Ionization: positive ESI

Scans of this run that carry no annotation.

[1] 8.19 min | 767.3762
strong (>30%): 238.0981 239.1038 384.1664 385.1703
medium (5-30%): 147.0751 238.1422 384.2083 386.1689
weak (<5%): 210.1071 238.2278 246.1007 255.1241 255.1355 328.9109 380.1360 382.1922 383.1593 384.2270

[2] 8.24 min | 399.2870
strong (>30%): 84.0453 137.0706 184.0737 236.0804 246.0858 248.1024 255.0779 264.0958 266.1150 269.1045
medium (5-30%): 86.0994 120.0432 121.0454 137.0864 184.0885 203.0808 266.1440 269.1430

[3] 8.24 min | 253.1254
strong (>30%): 92.0554 104.1062 116.0926 142.0588 164.0494 193.0813
medium (5-30%): 81.0720 84.0471 97.0106 125.0179 129.0621 140.0770 162.1297 175.9758 210.0450 211.9729 224.1058 224.9958

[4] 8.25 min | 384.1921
strong (>30%): 238.0962
medium (5-30%): 130.0658 169.9874 181.0879 210.1015 211.0856 238.1205 238.1267 239.1056 240.0992 307.2071 352.2173
weak (<5%): 102.0500 130.0745 147.1003 318.8446 343.1231 377.9258

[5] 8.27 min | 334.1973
strong (>30%): 91.0675 118.0653 119.0678 145.0858 146.0596 160.1103 188.1076 205.1378
medium (5-30%): 103.0546 128.0644 132.0824 143.0637 144.0848 187.1243 188.1285 189.1178 232.1354 316.1715

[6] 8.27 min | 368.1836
strong (>30%): 222.0916
medium (5-30%): 83.0579 84.0415 84.0500 152.0767 166.0850 168.0578 184.0743 204.9425 239.1198 241.1091 248.1007 252.8533 266.1040 315.2113 323.7177 324.2247 366.1157

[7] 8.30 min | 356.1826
strong (>30%): 91.0535 210.0931
medium (5-30%): 92.0488 100.9889 130.0495 168.0816 177.1108 182.0961 193.1239 199.1178 203.0828 211.0912 215.9035 227.1185 233.0880 246.0907 265.1285 293.1459

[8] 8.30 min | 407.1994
strong (>30%): 141.0576 233.1098 261.1038 262.1063
medium (5-30%): 117.0570 140.0505 144.0435 154.0806 191.0912 206.0994 216.0828 218.0808 232.0989 233.1397 234.1064 262.1443 270.8589 278.1181

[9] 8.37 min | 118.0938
strong (>30%): 90.9009 90.9506 110.0202 113.9648 114.0465
medium (5-30%): 90.0303

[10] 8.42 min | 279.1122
strong (>30%): 149.0237 158.9721 176.9870 203.0020
medium (5-30%): 148.9872 150.0353 159.9765 173.0511 177.0083 177.9876 190.0157 194.9930 197.0118 201.0076 204.9973 219.0550 220.0577 236.0316

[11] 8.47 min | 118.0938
strong (>30%): 91.0528 103.0406 105.0424 107.9602 116.0036

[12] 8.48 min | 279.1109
strong (>30%): 149.0226 176.9853 179.0027 219.0598
medium (5-30%): 95.0023 125.0923 134.9761 135.9427 136.9505 150.0266 153.9513 176.9966 177.9541 177.9778 190.1197 202.9988 205.0122 245.2596

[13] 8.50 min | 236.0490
strong (>30%): 152.9968 153.9547 176.0248 176.9837 193.0294
medium (5-30%): 84.0837 103.0453 105.0957 117.9373 118.0637 120.9605 125.0042 131.0629 150.9932 153.0145 158.9719 175.0754 197.9208

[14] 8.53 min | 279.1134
strong (>30%): 149.0235 150.0260 176.9816 203.0005 219.0538
medium (5-30%): 89.9373 90.9471 121.0319 136.9526 153.9541 162.9698 171.0324 194.9984 219.0734 220.0620 227.1087 234.1149 238.0485

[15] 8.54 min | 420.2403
strong (>30%): 118.0847 130.0666 132.0799 144.0822 159.0936 160.0744 163.0767 238.1247 256.1360 273.1576 274.1464 402.2029
medium (5-30%): 106.0621 130.0584 156.0784 157.0674 337.9369 402.2076

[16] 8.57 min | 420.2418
strong (>30%): 106.0632 130.0642 158.0598 160.0753 163.0745 228.1434 256.1339 257.1295 273.1586 274.1439 402.2064
medium (5-30%): 143.0750 144.0800 172.0738 228.1315 275.1481 291.1671 357.1857

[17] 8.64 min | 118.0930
strong (>30%): 73.5462 89.7748 96.7500

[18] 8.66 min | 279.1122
strong (>30%): 149.0194 176.9862 219.0538 279.1125
medium (5-30%): 120.0809 136.9534 150.0289 152.0583 153.9558 159.9705 171.0367 177.9839 179.0075 194.9964 201.0495 201.9859 215.0239 236.0315

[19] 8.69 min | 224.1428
strong (>30%): 91.0542 93.0678 121.0649 165.0546
medium (5-30%): 79.0543 86.0604 89.0395 94.0720 105.0330 121.0781 121.0807 122.0692 163.0432 165.0805 166.0577 177.1374 201.0342 224.1429

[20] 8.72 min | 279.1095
strong (>30%): 149.0226 176.9857 201.0455 219.0588
medium (5-30%): 111.0696 128.0676 149.0369 153.0755 178.9972 194.9889 196.0022 198.0371 202.0012 202.0528 205.0887 215.0154 215.0272 237.0033

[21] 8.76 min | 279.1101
strong (>30%): 121.0280 136.9528 149.0239 153.9559 176.9845 219.0567 220.0650
medium (5-30%): 95.0056 148.9922 150.0220 154.0780 171.0337 178.9840 179.0027 194.9968 201.0435 205.0163 216.9998

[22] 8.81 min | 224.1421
strong (>30%): 91.0545 93.0699 121.0660 165.0556
medium (5-30%): 91.0669 95.0498 107.0634 118.0421 119.0338 119.0497 163.0413 165.0785 166.0605 167.0908 198.0264 215.0307 215.9003 222.1097

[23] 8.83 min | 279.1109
strong (>30%): 149.0210 219.0573
medium (5-30%): 121.0279 121.0380 149.0473 150.0741 154.0768 162.9660 167.0341 176.9852 177.0039 177.9880 194.9953 205.0095 219.0776 221.1031 230.0040 245.1120

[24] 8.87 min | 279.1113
strong (>30%): 149.0231 153.9571 176.9808 194.9928 202.9980 219.0560 279.1136
medium (5-30%): 121.0287 130.9795 135.9453 136.9541 167.0314 173.0512 178.9976 183.0355 196.0031 229.9274 238.0455

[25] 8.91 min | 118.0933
strong (>30%): 72.9423 114.0515

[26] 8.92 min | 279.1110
strong (>30%): 149.0237 176.9835 219.0541
medium (5-30%): 106.9684 111.0434 148.9933 153.0688 154.0742 162.9631 167.0275 173.0497 179.0015 183.0403 183.0443 201.0482 202.9949 219.0892 279.1144

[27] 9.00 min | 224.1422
strong (>30%): 91.0585 93.0703 121.0625 165.0545
medium (5-30%): 79.0572 92.0636 102.0470 107.0682 111.0422 119.0477 121.0753 123.9470 135.0482 161.9700 166.0573 178.9697 181.0874 200.9604

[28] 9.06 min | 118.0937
strong (>30%): 72.9397 85.8773 87.0031 96.0091 105.0394 106.0348 106.0553 111.9685 111.9944
medium (5-30%): 83.9266 106.0773

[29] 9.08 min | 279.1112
strong (>30%): 143.0268 149.0228 202.1028 219.0537 246.0923
medium (5-30%): 118.0846 148.9835 149.9840 150.0273 153.9596 154.9722 176.9875 178.9996 179.0297 190.9975 194.9942 201.0508 236.0338

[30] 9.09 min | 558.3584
strong (>30%): 143.0271 201.0942 496.3201 514.3290
medium (5-30%): 118.0863 138.0193 143.0413 145.0238 168.0616 169.0692 183.0800 184.0928 201.1106 202.0993 497.3205 515.3277 515.3784 516.3317
